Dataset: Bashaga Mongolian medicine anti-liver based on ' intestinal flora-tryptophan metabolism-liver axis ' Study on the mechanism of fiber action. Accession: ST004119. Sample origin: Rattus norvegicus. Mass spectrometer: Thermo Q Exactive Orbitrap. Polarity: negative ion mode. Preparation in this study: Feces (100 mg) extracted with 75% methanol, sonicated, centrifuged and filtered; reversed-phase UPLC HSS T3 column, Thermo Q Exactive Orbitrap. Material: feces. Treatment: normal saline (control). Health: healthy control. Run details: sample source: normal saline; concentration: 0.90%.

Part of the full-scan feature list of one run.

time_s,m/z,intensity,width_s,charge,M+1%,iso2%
614,427.2983,2.6e5,8,-,-,-
614,382.1457,1.4e5,6,-,-,-
614,184.9151,1.2e5,89,-,-,-
614,589.4474,9.4e4,17,1,45,-
614,338.7608,7.3e4,26,-,-,-
614,212.9104,6.3e4,34,-,-,-
614,130.0399,5.6e4,21,-,-,-
614,229.9158,5.5e4,38,-,-,-
614,352.2857,4.3e4,13,-,-,-
614,378.7535,4.1e4,17,-,-,-
614,441.3585,4.1e4,15,-,-,-
614,208.8243,3.8e4,28,-,-,-
614,115.8868,3.0e4,40,-,-,-
614,173.9647,1.8e4,19,-,-,-
614,382.9004,1.7e4,15,-,-,-
614,214.9529,1.6e4,17,-,-,-
614,415.8767,1.5e4,17,-,-,-
614,154.9465,1.5e4,11,-,-,-
616,461.3638,1.6e5,11,1,42,-
616,125.9277,8.0e4,28,-,-,-
616,354.3010,6.7e4,15,-,-,-
616,285.8416,5.2e4,17,-,-,-
616,117.9311,3.4e4,17,-,-,-
619,285.2435,2.3e5,9,-,-,-
619,217.8534,1.6e5,94,-,-,-
619,429.1947,1.4e5,6,-,-,-
619,257.8464,8.2e4,23,-,-,-
619,214.8588,7.2e4,72,-,-,-
619,340.8994,2.4e4,40,-,-,-
619,426.8008,2.4e4,30,-,-,-
621,163.1108,4.3e5,9,-,-,-
621,209.9184,1.3e5,73,-,-,-
621,253.1445,9.6e4,85,-,-,-
621,465.3041,7.8e4,23,-,-,-
621,254.8518,6.2e4,17,-,-,-
621,225.1493,3.4e4,53,-,-,-
621,234.1578,3.0e4,57,-,-,-
621,138.0186,2.5e4,36,-,-,-
621,365.9107,2.2e4,51,-,-,-
621,186.9331,1.8e4,13,-,-,-
621,119.0237,1.7e4,13,-,-,-
623,118.9256,3.9e5,9,1,5,-
623,699.3194,1.2e5,11,1,60,-
623,328.9038,8.1e4,68,-,-,-
623,174.8863,6.1e4,68,-,-,-
623,116.9608,5.6e4,49,-,-,-
623,257.8565,4.9e4,57,-,-,-
623,676.4900,4.6e4,17,-,-,-
623,306.9190,4.5e4,26,-,-,-
623,102.9555,4.1e4,32,-,-,-
623,321.0070,2.5e4,17,-,-,-
623,406.0212,2.1e4,11,-,-,-
623,232.9317,2.0e4,26,-,-,-
623,134.0349,1.9e4,26,-,-,-
625,194.9052,1.5e5,19,-,-,-
625,495.2788,1.5e5,19,1,27,-
625,507.3150,1.0e5,23,-,-,-
625,389.3062,8.1e4,6,-,-,-
625,120.8955,7.6e4,13,-,-,-
625,431.1925,7.3e4,9,-,-,-
625,321.0434,6.9e4,13,-,-,-
625,543.3348,5.7e4,19,-,-,-
625,178.8391,5.3e4,26,-,-,-
625,377.1061,4.4e4,26,-,-,-
625,265.0566,4.0e4,21,-,-,-
625,438.9318,4.0e4,40,-,-,-
625,238.9315,3.8e4,26,-,-,-
625,535.2730,3.8e4,15,-,-,-
627,115.9151,1.2e5,40,-,-,-
627,435.3480,7.7e4,11,-,-,-
627,346.9969,5.1e4,15,-,-,-
627,116.9330,4.8e4,40,-,-,-
627,621.4743,3.9e4,19,-,-,-
627,219.8717,3.3e4,36,-,-,-
627,213.0149,2.2e4,13,-,-,-
629,116.9307,9.0e4,55,-,-,-
629,160.9345,5.1e4,23,-,-,-
629,200.8507,3.3e4,57,-,-,-
631,523.3077,5.2e4,13,-,-,-
631,134.9206,5.0e4,17,-,-,-
631,159.9381,2.7e4,15,-,-,-
631,146.0237,2.0e4,15,-,-,-
631,275.9382,1.7e4,32,-,-,-
631,137.9656,1.6e4,21,-,-,-
634,248.9603,4.6e5,8,-,-,-
634,395.1530,4.3e5,6,-,-,-
634,469.2572,4.1e5,32,1,36,22
634,517.2626,3.9e5,6,1,35,-
634,195.9968,3.6e5,38,-,-,-
634,429.1951,3.6e5,13,-,-,-
634,497.2944,3.2e5,8,-,-,-
634,316.9478,3.2e5,8,-,-,-
634,384.9353,2.6e5,8,-,-,-
634,781.3045,2.6e5,6,-,-,-
634,181.0709,2.4e5,55,-,-,-
634,285.9668,2.2e5,17,-,-,-
634,329.0281,2.2e5,8,-,-,-
634,115.9153,2.0e5,15,-,-,-
634,353.9542,1.9e5,8,-,-,-
634,301.0330,1.7e5,8,-,-,-
634,180.9722,1.5e5,11,-,-,-
634,356.0468,1.4e5,8,-,-,-
634,396.8911,1.4e5,11,-,-,-
634,452.9230,1.3e5,8,-,-,-
634,265.9507,1.2e5,53,-,-,-
634,176.8425,1.2e5,21,-,-,-
634,328.0523,1.2e5,8,-,-,-
634,263.9851,1.1e5,8,-,-,-
634,427.1628,1.1e5,11,-,-,-
634,401.9250,1.0e5,13,-,-,-
634,162.9127,1.0e5,8,-,-,-
634,197.9625,9.9e4,62,-,-,-
634,328.9036,9.5e4,8,-,-,-
634,462.1415,8.6e4,6,-,-,-
634,297.1531,8.0e4,15,-,-,-
634,331.9728,7.6e4,6,-,-,-
634,378.1507,7.4e4,9,-,-,-
634,619.4570,7.0e4,15,-,-,-
634,359.8630,7.0e4,38,-,-,-
634,323.9093,6.8e4,28,-,-,-
634,469.9128,6.7e4,23,-,-,-
634,129.0124,6.6e4,38,-,-,-
634,609.4722,4.2e4,8,-,-,-
634,137.0094,4.1e4,17,-,-,-
634,537.2446,4.0e4,21,-,-,-
634,421.9422,3.7e4,32,-,-,-
634,134.9350,3.5e4,25,-,-,-
634,154.0360,2.8e4,8,-,-,-
634,537.9000,2.4e4,23,-,-,-
634,177.0912,2.1e4,32,-,-,-
636,180.8391,1.1e5,9,-,-,-
636,237.0612,9.4e4,36,-,-,-
636,331.0253,7.4e4,15,-,-,-
636,303.0302,6.2e4,17,-,-,-
636,302.9570,5.7e4,11,-,-,-
636,132.9195,2.8e4,30,-,-,-
636,391.8969,2.0e4,30,-,-,-
638,204.9314,1.5e4,32,-,-,-
640,221.0815,1.1e5,102,-,-,-
640,191.1070,5.8e4,8,-,-,-
640,115.9523,5.0e4,28,-,-,-
642,341.8240,3.8e4,21,-,-,-
642,569.1823,1.9e4,17,-,-,-
642,587.4311,1.8e4,17,-,-,-
644,461.3640,8.2e4,11,-,-,-
644,427.8503,4.0e4,21,-,-,-
644,282.8468,3.7e4,8,-,-,-
644,409.2266,3.0e4,13,-,-,-
646,267.9279,1.4e5,68,-,-,-
646,173.9253,5.7e4,11,-,-,-
646,376.8529,4.7e4,25,-,-,-
646,340.8992,4.4e4,11,-,-,-
646,115.9330,1.2e4,17,-,-,-
648,549.3645,2.4e5,8,1,29,-
648,115.9154,1.6e5,28,-,-,-
648,146.9205,1.5e5,28,-,-,-
648,333.9383,1.3e5,66,-,-,-
648,350.9282,1.1e5,42,-,-,-
648,254.9886,8.6e4,36,-,-,-
648,491.2836,7.8e4,17,1,32,-
648,102.9365,5.7e4,21,-,-,-
648,128.9273,5.7e4,28,-,-,-
648,282.9408,5.7e4,23,-,-,-
648,255.9216,4.4e4,6,-,-,-
648,183.9336,4.3e4,13,-,-,-
648,344.8424,1.8e4,17,-,-,-
648,202.8624,1.4e4,17,-,-,-
650,591.4632,1.7e5,32,1,58,-
650,367.1584,5.3e4,6,-,-,-
650,236.9495,3.7e4,23,-,-,-
650,348.9626,3.7e4,42,-,-,-
650,425.8771,3.4e4,15,-,-,-
650,455.9218,3.2e4,32,-,-,-
650,354.8713,2.9e4,19,-,-,-
653,313.2384,1.6e5,13,-,-,-
653,367.2639,1.2e5,6,-,-,-
653,316.7790,4.6e4,21,-,-,-
653,352.9056,3.6e4,38,-,-,-
655,417.3374,2.1e5,11,1,33,-
655,463.3430,1.6e5,11,-,-,-
655,223.8404,9.0e4,27,-,-,-
655,731.5303,7.0e4,19,-,-,-
655,635.4510,5.3e4,13,-,-,-
655,378.7535,4.9e4,9,-,-,-
655,411.8968,3.6e4,6,-,-,-
655,207.1021,3.1e4,21,-,-,-
655,442.8668,2.0e4,15,-,-,-
655,450.8540,1.9e4,21,-,-,-
655,254.8517,1.9e4,19,-,-,-
655,106.0034,1.4e4,19,-,-,-
657,284.8412,2.3e5,27,1,22,-
657,323.8132,1.5e5,23,1,30,-
657,324.2543,1.2e5,6,-,-,-
657,408.7908,8.1e4,13,-,-,-
657,295.9227,7.5e4,32,-,-,-
657,387.9348,7.1e4,40,-,-,-
657,371.9034,4.0e4,11,-,-,-
657,200.9541,4.0e4,19,-,-,-
657,297.8881,3.7e4,13,-,-,-
657,291.8755,3.7e4,15,-,-,-
657,315.8785,3.7e4,6,-,-,-
657,382.8663,3.5e4,13,-,-,-
657,467.8433,3.4e4,8,-,-,-
657,202.8813,2.0e4,21,-,-,-
657,206.9497,1.8e4,11,-,-,-
657,622.4757,1.6e4,15,-,-,-
657,590.4507,1.5e4,15,-,-,-
659,146.9205,1.5e5,13,-,-,-
659,202.9056,1.0e5,70,-,-,-
659,238.8353,8.3e4,34,-,-,-
659,418.9155,7.1e4,30,-,-,-
659,426.8014,5.2e4,34,-,-,-
659,393.8432,4.8e4,21,-,-,-
659,541.8162,4.7e4,8,-,-,-
659,116.8936,4.6e4,55,-,-,-
659,203.9038,3.4e4,55,-,-,-
659,377.2734,3.4e4,8,-,-,-
659,433.8631,1.8e4,19,-,-,-
659,456.8819,1.8e4,15,-,-,-
661,199.9110,5.1e4,72,-,-,-
661,339.9663,3.7e4,30,-,-,-
663,209.0662,9.5e4,13,-,-,-
663,370.9444,9.4e4,79,-,-,-
663,121.9428,8.8e4,53,-,-,-
663,174.0011,3.7e4,23,-,-,-
663,297.1529,2.2e4,19,-,-,-
663,163.0027,2.1e4,32,-,-,-
663,221.8690,2.0e4,21,-,-,-
663,478.8210,2.0e4,28,-,-,-
665,405.1740,3.0e5,8,-,-,-
665,118.8984,2.7e5,11,-,-,-
665,148.9691,2.6e5,8,-,-,-
665,119.9457,2.4e5,87,-,-,-
665,137.0233,2.2e5,51,-,-,-
665,321.0435,2.0e5,6,-,-,-
665,464.1353,1.9e5,8,-,-,-
665,431.1907,1.7e5,17,-,-,-
665,279.0094,1.7e5,8,-,-,-
665,134.8882,1.7e5,13,-,-,-
665,152.8856,1.4e5,11,-,-,-
665,490.1518,1.2e5,8,-,-,-
665,147.9618,1.1e5,10,-,-,-
665,346.9967,9.8e4,13,-,-,-
665,157.9697,9.3e4,8,-,-,-
665,193.0862,9.1e4,19,-,-,-
665,517.2625,8.6e4,11,-,-,-
665,136.0254,7.8e4,13,-,-,-
665,185.9680,6.8e4,15,-,-,-
665,167.8358,6.5e4,6,-,-,-
665,613.4440,6.2e4,21,-,-,-
665,159.9853,3.7e4,15,-,-,-
665,196.0251,2.4e4,36,-,-,-
665,112.9979,2.2e4,25,-,-,-
667,299.2591,3.9e5,9,-,-,-
667,176.8424,1.4e5,17,-,-,-
667,120.8955,1.3e5,11,-,-,-
667,363.9872,1.2e5,17,-,-,-
667,136.8619,7.8e4,9,-,-,-
667,171.0655,7.2e4,11,-,-,-
667,280.9751,5.7e4,11,-,-,-
667,102.9366,5.4e4,41,-,-,-
667,233.0065,3.1e4,23,-,-,-
667,308.8657,2.9e4,21,-,-,-
667,347.8606,2.2e4,25,-,-,-
667,348.9125,1.8e4,19,-,-,-
669,222.8403,4.0e5,19,-,-,-
669,106.0398,1.9e5,9,-,-,-
669,428.3165,1.4e5,13,-,-,-
669,297.9652,6.8e4,34,-,-,-
669,357.8895,4.6e4,49,-,-,-
669,713.5565,4.3e4,13,-,-,-
669,190.0136,2.2e4,25,-,-,-
672,310.8416,1.2e5,17,-,-,-
672,621.4726,8.4e4,17,-,-,-
672,119.0238,2.3e4,34,-,-,-
674,115.9237,2.9e5,66,-,-,-
674,353.1638,2.2e5,6,-,-,-
674,146.9207,2.2e5,15,-,-,-
674,523.0706,2.1e5,6,-,-,-
674,145.9257,1.3e5,36,-,-,-
674,115.9528,9.9e4,32,-,-,-
674,435.9057,9.3e4,34,-,-,-
674,282.9409,7.5e4,19,-,-,-
674,513.0413,7.2e4,11,-,-,-
674,122.0316,7.1e4,9,-,-,-
674,329.0282,6.8e4,23,-,-,-
674,500.3127,6.6e4,11,-,-,-
674,204.9240,6.1e4,47,-,-,-
674,178.8392,6.0e4,23,-,-,-
674,144.9283,5.6e4,17,-,-,-
674,158.9382,3.6e4,34,-,-,-
674,116.9616,3.0e4,47,-,-,-
676,394.3324,1.4e5,15,-,-,-
676,582.5100,8.0e4,15,-,-,-
676,214.9529,5.0e4,15,-,-,-
676,115.9267,4.6e4,21,-,-,-
678,313.8362,2.5e5,41,-,-,-
678,371.8611,2.0e5,55,-,-,-
678,245.0023,8.5e4,19,-,-,-
680,332.9319,2.3e5,70,-,-,-
680,134.8874,1.8e5,11,-,-,-
680,202.8566,1.8e5,60,-,-,-
680,499.3100,1.8e5,19,-,-,-
680,195.8101,1.6e5,21,-,-,-
680,304.9371,1.6e5,15,-,-,-
680,271.9789,1.3e5,32,-,-,-
680,525.3254,1.2e5,13,-,-,-
680,286.8837,1.2e5,79,-,-,-
680,220.8217,1.1e5,11,-,-,-
680,521.2577,9.4e4,9,-,-,-
680,299.9309,9.0e4,24,-,-,-
680,180.9995,6.6e4,21,-,-,-
680,376.8764,6.0e4,21,-,-,-
680,515.0392,5.5e4,11,-,-,-
682,138.8890,3.5e5,11,-,-,-
682,132.8667,3.0e5,13,-,-,-
682,118.8984,2.8e5,13,-,-,-
682,232.8250,2.3e5,32,-,-,-
682,178.8429,2.2e5,11,-,-,-
682,218.8758,2.2e5,19,-,-,-
682,160.0240,1.7e5,60,-,-,-
682,197.8072,1.7e5,11,-,-,-
682,197.9055,1.6e5,9,-,-,-
682,237.8167,1.6e5,9,-,-,-
682,169.8328,1.5e5,13,-,-,-
682,292.7790,1.5e5,15,-,-,-
682,152.8855,1.3e5,11,-,-,-
682,599.5003,1.3e5,11,-,-,-
682,160.9345,1.1e5,9,-,-,-
682,367.9182,1.1e5,26,-,-,-
682,199.8044,9.6e4,13,-,-,-
682,219.8717,8.7e4,43,-,-,-
682,194.9052,7.9e4,9,-,-,-
682,457.3285,7.6e4,6,-,-,-
682,219.8247,7.2e4,15,-,-,-
682,220.8725,6.9e4,11,-,-,-
682,126.9354,2.3e4,24,-,-,-
685,142.9279,4.0e5,74,-,-,-
685,216.8799,3.9e5,13,-,-,-
685,379.1794,2.9e5,6,-,-,-
685,379.1561,2.2e5,19,-,-,-
685,133.9225,1.8e5,58,-,-,-
685,134.8639,1.5e5,26,-,-,-
685,589.4470,1.5e5,11,-,-,-
685,645.5417,1.4e5,9,-,-,-
685,180.8413,1.2e5,13,-,-,-
685,134.8514,9.8e4,13,-,-,-
685,509.2938,9.0e4,9,-,-,-
685,128.9273,9.0e4,28,-,-,-
685,498.2973,8.9e4,9,-,-,-
685,698.9096,8.6e4,30,-,-,-
685,459.8572,8.5e4,34,-,-,-
685,289.9022,8.3e4,15,-,-,-
685,544.8346,7.1e4,9,-,-,-
685,447.1437,4.2e4,11,-,-,-
685,369.1270,2.9e4,9,-,-,-
685,202.8624,2.9e4,36,-,-,-
687,146.9207,2.4e5,38,-,-,-
687,115.9158,2.1e5,11,-,-,-
687,423.3485,1.3e5,9,-,-,-
687,115.9250,1.2e5,43,-,-,-
687,549.0865,1.1e5,13,-,-,-
687,115.8859,1.1e5,68,-,-,-
687,356.0470,1.1e5,19,-,-,-
687,495.2785,1.0e5,17,-,-,-
687,397.1493,9.7e4,28,-,-,-
687,452.8961,9.2e4,47,-,-,-
687,314.8346,8.3e4,19,-,-,-
687,481.0987,7.1e4,13,-,-,-
687,442.8674,3.2e4,28,-,-,-
687,573.4523,3.0e4,13,-,-,-
687,196.8524,2.4e4,26,-,-,-
689,153.8675,4.4e5,28,-,-,-
689,155.8646,2.4e5,32,-,-,-
689,199.8503,2.0e5,26,-,-,-
689,374.8797,1.4e5,30,-,-,-
689,479.2836,1.4e5,28,1,47,-
689,326.1877,1.2e5,38,-,-,-
689,400.1477,1.2e5,11,-,-,-
689,411.0938,1.1e5,17,-,-,-
689,219.9464,1.0e5,11,-,-,-
689,244.8485,8.7e4,47,-,-,-
689,227.9061,7.8e4,36,-,-,-
689,247.9414,7.3e4,34,-,-,-
689,144.9162,6.1e4,24,-,-,-
689,507.4413,2.7e4,15,-,-,-
689,231.8989,2.4e4,11,-,-,-
691,313.1644,2.9e5,28,1,25,-
691,102.9307,2.2e5,87,-,-,-
691,456.8388,1.8e5,51,-,-,-
691,497.2943,1.6e5,19,-,-,-
691,146.9266,1.3e5,13,-,-,-
691,541.8161,1.2e5,45,-,-,-
691,116.9238,1.2e5,17,-,-,-
691,479.0813,1.0e5,30,-,-,-
691,557.3148,9.2e4,15,-,-,-
691,130.9278,8.7e4,41,-,-,-
691,115.9535,8.4e4,36,-,-,-
691,270.7782,6.9e4,17,-,-,-
691,451.0863,6.6e4,17,-,-,-
